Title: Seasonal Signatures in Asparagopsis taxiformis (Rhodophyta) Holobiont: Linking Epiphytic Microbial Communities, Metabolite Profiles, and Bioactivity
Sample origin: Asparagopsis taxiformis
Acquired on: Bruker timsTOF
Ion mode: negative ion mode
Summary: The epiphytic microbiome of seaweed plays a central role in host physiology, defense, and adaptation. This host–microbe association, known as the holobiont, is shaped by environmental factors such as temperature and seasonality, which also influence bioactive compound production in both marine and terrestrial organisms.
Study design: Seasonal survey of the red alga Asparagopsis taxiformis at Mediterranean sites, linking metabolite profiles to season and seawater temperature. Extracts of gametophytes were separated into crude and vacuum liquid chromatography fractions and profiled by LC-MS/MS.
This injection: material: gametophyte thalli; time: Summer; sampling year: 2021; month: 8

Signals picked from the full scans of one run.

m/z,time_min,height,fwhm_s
180.842,0.42,3.2e4,5
178.845,0.42,3.0e4,5
222.925,0.45,1.8e5,7
224.923,0.45,1.8e5,7
247.979,0.45,1.1e5,5
270.911,0.45,9.4e4,7
178.976,0.45,2.1e4,7
352.836,0.45,1.6e4,5
350.838,0.45,1.6e4,5
145.014,0.45,1.2e4,8
126.905,0.49,4.8e6,7
182.825,0.49,8.1e4,9
228.814,0.49,5.9e4,7
230.811,0.49,5.6e4,7
138.922,0.49,4.6e4,5
136.925,0.49,4.4e4,5
222.908,0.49,4.3e4,5
180.827,0.49,4.1e4,9
184.823,0.49,4.0e4,9
220.910,0.49,3.7e4,7
150.923,0.49,2.6e4,7
199.993,0.49,2.4e4,7
148.924,0.49,2.4e4,7
201.991,0.49,2.3e4,7
390.751,0.49,2.2e4,5
268.896,0.49,2.0e4,7
160.843,0.49,1.9e4,9
188.906,0.49,1.7e4,7
327.906,0.49,1.5e4,7
131.072,0.49,1.5e4,7
284.734,0.49,1.4e4,7
329.904,0.49,1.3e4,7
142.917,0.49,1.3e4,10
226.831,0.49,1.3e4,17
184.911,0.49,1.2e4,7
281.918,0.49,1.2e4,7
140.919,0.49,1.2e4,10
162.841,0.49,1.0e4,9
158.845,0.49,9.2e3,9
238.921,0.49,9.2e3,7
160.965,0.49,9.0e3,7
115.004,0.49,8.9e3,10
257.067,0.49,8.2e3,7
478.665,0.49,7.4e3,5
141.018,0.49,7.4e3,9
124.990,0.49,6.9e3,9
283.916,0.49,6.8e3,7
342.829,0.49,6.4e3,7
279.919,0.49,6.4e3,7
206.930,0.49,6.3e3,7
208.928,0.49,5.8e3,5
197.010,0.49,5.3e3,9
172.843,0.51,8.0e6,7
170.845,0.51,4.0e6,7
174.841,0.51,3.9e6,7
216.833,0.51,2.2e6,7
214.835,0.51,1.1e6,7
220.829,0.51,6.3e5,7
380.714,0.51,4.3e5,9
262.839,0.51,3.0e5,7
262.822,0.51,2.0e5,7
264.819,0.51,2.0e5,7
260.841,0.51,1.5e5,7
264.837,0.51,1.4e5,7
348.754,0.51,1.1e5,7
244.828,0.51,1.1e5,5
350.753,0.51,1.0e5,7
128.893,0.51,7.7e4,7
270.844,0.51,7.5e4,7
268.828,0.51,6.4e4,7
242.830,0.51,5.4e4,5
246.826,0.51,5.0e4,5
206.912,0.51,4.6e4,7
204.914,0.51,4.5e4,7
268.846,0.51,4.0e4,7
346.757,0.51,4.0e4,7
324.755,0.51,3.9e4,7
352.750,0.51,3.7e4,7
326.753,0.51,3.7e4,7
272.842,0.51,3.6e4,7
266.830,0.51,3.2e4,7
270.826,0.51,2.9e4,7
396.741,0.51,2.6e4,7
121.030,0.51,2.3e4,7
342.765,0.51,1.9e4,7
188.920,0.51,1.9e4,7
252.901,0.51,1.8e4,7
129.056,0.51,1.8e4,7
344.763,0.51,1.8e4,7
190.917,0.51,1.7e4,7
346.927,0.51,1.7e4,7
316.832,0.51,1.7e4,7
318.830,0.51,1.7e4,7
370.761,0.51,1.6e4,7
226.894,0.51,1.6e4,7
490.664,0.51,1.5e4,5
394.742,0.51,1.5e4,7
322.757,0.51,1.4e4,5
420.779,0.51,1.3e4,8
217.036,0.51,1.3e4,8
328.750,0.51,1.3e4,5
488.666,0.51,1.2e4,5
398.739,0.51,1.2e4,7
166.917,0.51,1.2e4,5
164.920,0.51,1.2e4,5
418.781,0.51,1.2e4,7
115.076,0.51,1.2e4,7
298.942,0.51,1.1e4,8
103.004,0.51,1.1e4,7
508.673,0.51,1.1e4,5
224.897,0.51,1.1e4,7
113.025,0.51,1.1e4,7
304.805,0.51,1.1e4,7
135.030,0.51,1.0e4,10
185.009,0.51,9.9e3,8
314.815,0.51,9.6e3,5
300.939,0.51,9.6e3,8
466.767,0.51,9.4e3,7
184.928,0.51,8.8e3,7
296.962,0.51,8.7e3,5
111.009,0.51,8.7e3,9
320.739,0.51,8.7e3,5
298.960,0.51,8.6e3,5
224.879,0.51,8.5e3,7
318.741,0.51,8.2e3,5
187.025,0.51,8.2e3,7
316.814,0.51,7.9e3,5
310.825,0.51,7.7e3,5
157.015,0.51,7.6e3,7
127.003,0.51,7.1e3,9
182.930,0.51,7.1e3,7
414.684,0.51,6.8e3,7
201.004,0.51,6.8e3,7
101.061,0.51,6.1e3,7
308.827,0.51,6.0e3,7
169.014,0.51,6.0e3,7
117.019,0.51,6.0e3,8
100.988,0.51,5.9e3,7
182.995,0.51,5.8e3,9
171.103,0.51,5.8e3,5
536.662,0.51,5.6e3,7
145.051,0.51,5.4e3,7
202.899,0.51,5.4e3,7
368.763,0.54,4.5e4,7
366.765,0.54,4.5e4,7
364.767,0.54,1.5e4,7
199.025,0.54,8.2e3,7
228.833,0.54,8.0e3,7
298.871,0.54,5.9e3,8
356.844,0.68,8.1e3,19
360.820,0.77,7.6e3,24
414.850,0.82,7.8e3,27
309.824,0.87,1.8e4,19
258.844,0.89,1.2e4,43
256.846,0.91,5.7e3,49
217.003,1.61,1.3e4,82
412.852,3.81,5.7e3,22
414.849,3.84,1.1e4,26
292.765,4.37,9.5e3,57
294.763,4.37,9.4e3,59
320.760,4.61,5.9e3,45
144.046,4.65,9.2e3,13
304.932,4.73,1.1e4,14
143.108,4.77,7.6e3,18
242.177,4.84,1.1e4,8
322.757,4.92,6.3e3,51
182.825,5.17,8.0e3,202
638.751,5.17,8.0e3,7
636.753,5.17,6.2e3,7
640.750,5.17,5.5e3,7
335.051,5.19,8.0e3,9
392.844,5.19,7.1e3,9
379.041,5.19,7.1e3,9
376.669,5.22,1.4e4,34
158.845,5.26,3.7e4,35
498.751,5.26,2.5e4,21
282.909,5.26,1.2e4,22
280.911,5.26,1.1e4,22
497.755,5.26,8.0e3,18
372.673,5.28,8.7e4,34
370.675,5.28,6.1e4,34
368.677,5.28,1.7e4,34
502.748,5.28,9.6e3,18
160.843,5.30,7.2e4,35
162.841,5.30,3.5e4,34
496.754,5.30,9.3e3,23
239.078,5.32,1.7e4,33
333.146,5.32,8.4e3,13
315.135,5.34,6.5e3,13
331.130,5.36,6.1e3,13
538.545,5.39,1.2e4,7
540.543,5.39,1.1e4,8
536.547,5.39,6.0e3,7
287.187,5.39,5.6e3,10
542.542,5.39,5.3e3,7
418.200,5.42,4.9e4,7
422.735,5.44,9.7e3,8
293.176,5.50,9.8e4,5
157.124,5.50,5.2e4,8
236.106,5.50,3.4e4,5
